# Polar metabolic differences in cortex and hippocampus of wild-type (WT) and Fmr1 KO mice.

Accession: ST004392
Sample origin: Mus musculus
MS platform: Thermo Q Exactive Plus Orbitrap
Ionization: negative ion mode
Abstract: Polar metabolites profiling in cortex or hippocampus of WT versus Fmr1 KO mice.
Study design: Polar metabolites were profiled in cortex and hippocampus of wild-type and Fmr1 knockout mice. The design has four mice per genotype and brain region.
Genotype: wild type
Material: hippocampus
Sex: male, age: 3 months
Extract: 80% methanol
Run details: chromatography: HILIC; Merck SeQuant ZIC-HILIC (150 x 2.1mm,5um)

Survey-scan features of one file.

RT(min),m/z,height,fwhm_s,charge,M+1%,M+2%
8.95,587.126,6.3e4,13,-,-,-
8.97,168.027,3.7e5,14,-,-,-
8.97,404.060,3.2e5,14,-,-,-
8.97,146.056,3.1e5,10,-,-,-
8.97,315.081,2.9e5,15,-,-,-
8.97,335.003,2.4e5,15,-,-,-
8.97,609.086,2.3e5,28,-,-,-
8.97,146.033,1.9e5,8,-,-,-
8.97,468.033,1.1e5,11,-,-,-
8.97,354.073,1.0e5,10,-,-,-
8.97,371.059,9.0e4,4,-,-,-
8.97,536.096,2.7e5,21,-,-,-
8.97,663.153,1.4e5,14,-,-,-
8.97,425.999,1.2e5,6,-,-,-
8.97,337.078,1.1e5,17,1,24,-
8.97,413.081,6.0e4,18,-,-,-
8.99,98.023,3.2e5,34,-,-,-
8.99,146.102,3.0e5,10,-,-,-
8.99,159.065,3.0e5,139,-,-,-
8.99,334.126,3.0e5,17,-,-,-
8.99,504.078,2.6e5,12,-,-,-
8.99,96.008,2.5e5,25,-,-,-
8.99,148.051,1.6e5,14,-,-,-
8.99,561.071,1.4e5,14,-,-,-
8.99,315.096,1.2e5,10,-,-,-
8.99,330.064,1.1e5,6,-,-,-
8.99,268.076,1.1e5,4,-,-,-
8.99,595.043,1.0e5,15,-,-,-
9.00,336.000,4.9e4,13,-,-,-
9.02,146.053,3.9e5,6,-,-,-
9.02,174.087,3.5e5,10,-,-,-
9.02,146.035,2.9e5,6,-,-,-
9.02,290.968,2.5e5,23,-,-,-
9.02,336.998,1.3e5,14,-,-,-
9.02,498.077,1.1e5,22,-,-,-
9.02,84.044,9.4e4,6,-,-,-
9.02,670.166,7.8e4,4,-,-,-
9.02,530.069,7.2e4,8,-,-,-
9.02,329.060,2.4e5,14,-,-,-
9.02,272.054,1.0e5,14,-,-,-
9.02,558.100,9.6e4,18,-,-,-
9.04,662.149,6.0e5,13,-,-,-
9.04,301.053,1.8e5,15,-,-,-
9.04,90.008,1.7e5,6,-,-,-
9.04,217.083,1.3e5,6,-,-,-
9.04,243.099,8.7e4,6,-,-,-
9.04,285.270,8.5e4,4,-,-,-
9.04,243.044,8.4e4,8,-,-,-
9.04,536.138,8.2e4,16,-,-,-
9.04,664.154,7.9e4,4,-,-,-
9.04,414.098,7.3e4,11,1,37,-
9.04,423.126,6.5e4,11,-,-,-
9.05,344.024,6.4e4,10,-,-,-
9.05,466.002,6.0e4,17,-,-,-
9.05,323.092,5.8e4,14,-,-,-
9.05,465.112,5.7e4,21,-,-,-
9.06,71.012,5.1e5,8,-,-,-
9.06,132.023,4.7e5,7,-,-,-
9.06,301.065,2.5e5,11,1,26,-
9.06,91.029,2.2e5,4,-,-,-
9.06,146.063,2.2e5,7,-,-,-
9.06,132.044,2.0e5,6,-,-,-
9.06,174.068,1.6e5,6,-,-,-
9.06,504.000,1.5e5,15,-,-,-
9.06,495.102,1.3e5,24,-,-,-
9.06,177.028,1.3e5,8,-,-,-
9.06,91.021,1.2e5,7,-,-,-
9.06,240.112,1.2e5,8,-,-,-
9.06,914.131,1.1e5,14,-,-,-
9.06,472.062,1.0e5,11,-,-,-
9.06,238.108,8.2e4,4,-,-,-
9.06,348.060,7.0e4,7,-,-,-
9.07,630.112,9.7e4,25,-,-,-
9.07,335.129,6.9e4,11,-,-,-
9.09,853.052,1.8e5,13,-,-,-
9.09,114.055,1.6e5,8,-,-,-
9.09,580.122,1.5e5,25,1,37,-
9.09,520.107,1.3e5,8,-,-,-
9.09,656.041,1.2e5,13,-,-,-
9.09,408.011,1.1e5,17,-,-,-
9.09,370.054,1.1e5,14,-,-,-
9.09,100.039,8.6e4,6,-,-,-
9.09,317.039,5.3e4,3,-,-,-
9.09,329.048,5.0e4,10,-,-,-
9.09,659.114,9.0e4,14,-,-,-
9.09,581.027,8.7e4,10,-,-,-
9.11,401.025,6.1e5,10,-,-,-
9.11,186.040,4.3e5,16,-,-,-
9.11,304.044,3.9e5,10,1,11,-
9.11,133.026,3.7e5,14,-,-,-
9.11,459.031,2.4e5,9,-,-,-
9.11,142.050,2.2e5,17,-,-,-
9.11,129.055,1.3e5,40,-,-,-
9.11,152.534,1.2e5,4,-,-,-
9.11,321.984,1.0e5,8,-,-,-
9.11,270.968,7.9e4,12,-,-,-
9.11,106.506,6.5e4,6,-,-,-
9.11,598.037,6.2e4,11,-,-,-
9.11,279.027,6.0e4,7,-,-,-
9.11,242.220,5.2e4,3,-,-,-
9.12,425.999,1.4e5,7,-,-,-
9.12,416.027,1.3e5,20,-,-,-
9.12,308.099,6.2e4,23,-,-,-
9.12,303.049,5.5e4,10,-,-,-
9.13,320.987,5.7e5,13,-,-,-
9.13,224.023,5.6e5,14,-,-,-
9.13,553.048,4.4e5,13,1,17,-
9.13,174.063,3.1e5,4,-,-,-
9.13,287.050,3.0e5,10,-,-,-
9.13,248.984,1.7e5,8,-,-,-
9.13,362.050,9.3e4,8,-,-,-
9.13,229.000,7.3e4,11,-,-,-
9.13,229.023,5.3e4,7,-,-,-
9.13,271.228,5.3e4,11,-,-,-
9.13,257.176,5.1e4,25,-,-,-
9.13,366.965,5.0e4,11,-,-,-
9.14,488.104,3.4e5,16,-,-,-
9.14,447.991,1.6e5,12,-,-,-
9.14,402.029,5.7e4,11,-,-,-
9.14,596.021,5.3e4,13,-,-,-
9.16,503.058,6.1e5,13,1,17,-
9.16,174.017,3.0e5,7,-,-,-
9.16,322.983,2.0e5,14,-,-,-
9.16,462.102,1.7e5,14,-,-,-
9.16,174.057,1.4e5,4,-,-,-
9.16,290.088,1.1e5,21,-,-,-
9.16,448.004,1.0e5,16,-,-,-
9.16,917.982,9.4e4,21,-,-,-
9.16,563.068,7.2e4,22,-,-,-
9.16,287.037,7.1e4,13,-,-,-
9.16,127.075,6.9e4,10,-,-,-
9.16,187.987,6.2e4,9,-,-,-
9.16,306.989,6.2e4,11,-,-,-
9.16,256.094,6.1e4,14,-,-,-
9.16,213.078,5.6e4,6,-,-,-
9.16,324.980,5.4e4,8,-,-,-
9.16,343.126,5.1e4,14,-,-,-
9.16,278.034,2.3e5,13,-,-,-
9.16,247.049,1.4e5,14,-,-,-
9.18,99.007,5.1e5,10,-,-,-
9.18,154.011,3.6e5,17,-,-,-
9.18,302.028,1.4e5,6,-,-,-
9.18,132.012,1.3e5,10,-,-,-
9.18,400.971,1.1e5,7,-,-,-
9.18,275.108,1.1e5,17,-,-,-
9.18,91.027,9.6e4,81,-,-,-
9.18,494.047,8.8e4,21,-,-,-
9.18,236.077,8.1e4,12,-,-,-
9.18,489.105,7.5e4,13,-,-,-
9.18,523.077,7.2e4,14,-,-,-
9.18,499.061,6.7e4,21,-,-,-
9.18,470.047,6.3e4,14,-,-,-
9.18,382.961,5.9e4,9,-,-,-
9.18,610.084,5.0e4,13,-,-,-
9.19,449.070,1.6e5,14,-,-,-
9.19,273.023,1.3e5,14,-,-,-
9.19,273.026,7.2e4,10,-,-,-
9.19,533.106,5.6e4,11,-,-,-
9.19,273.058,5.5e4,6,-,-,-
9.19,313.044,5.2e4,10,-,-,-
9.21,325.033,2.2e5,19,-,-,-
9.21,136.032,1.8e5,33,-,-,-
9.21,179.988,1.3e5,24,-,-,-
9.21,446.056,8.1e4,13,-,-,-
9.21,165.018,8.1e4,27,-,-,-
9.21,301.033,7.4e4,13,-,-,-
9.21,426.162,5.7e4,16,-,-,-
9.21,230.022,2.5e5,19,-,-,-
9.21,564.133,2.1e5,13,1,24,-
9.23,547.084,4.0e5,11,1,18,-
9.23,111.019,1.6e5,23,-,-,-
9.23,95.979,1.6e5,23,-,-,-
9.23,207.955,1.2e5,14,-,-,-
9.23,628.057,1.0e5,17,1,22,-
9.23,201.016,8.7e4,16,-,-,-
9.23,533.068,8.6e4,12,-,-,-
9.23,298.069,8.4e4,18,-,-,-
9.23,201.113,7.9e4,27,-,-,-
9.23,618.085,7.4e4,21,-,-,-
9.23,83.024,7.2e4,7,-,-,-
9.23,324.945,7.1e4,11,-,-,-
9.23,141.091,6.5e4,21,-,-,-
9.23,684.051,6.5e4,14,-,-,-
9.23,337.055,5.3e4,18,-,-,-
9.23,401.006,1.1e5,13,-,-,-
9.25,429.058,2.6e5,18,-,-,-
9.25,230.114,1.6e5,14,-,-,-
9.25,202.072,1.4e5,28,-,-,-
9.25,552.994,1.3e5,10,1,17,-
9.25,531.050,1.1e5,14,-,-,-
9.25,466.982,5.1e4,11,-,-,-
9.26,460.086,3.0e5,16,-,-,-
9.26,647.065,2.9e5,13,1,28,-
9.26,246.968,2.3e5,14,-,-,-
9.26,228.957,1.5e5,13,-,-,-
9.26,489.046,5.1e4,16,-,-,-
9.28,101.023,4.7e5,27,-,-,-
9.28,210.028,2.0e5,18,-,-,-
9.28,117.013,1.9e5,6,-,-,-
9.28,280.023,1.0e5,14,-,-,-
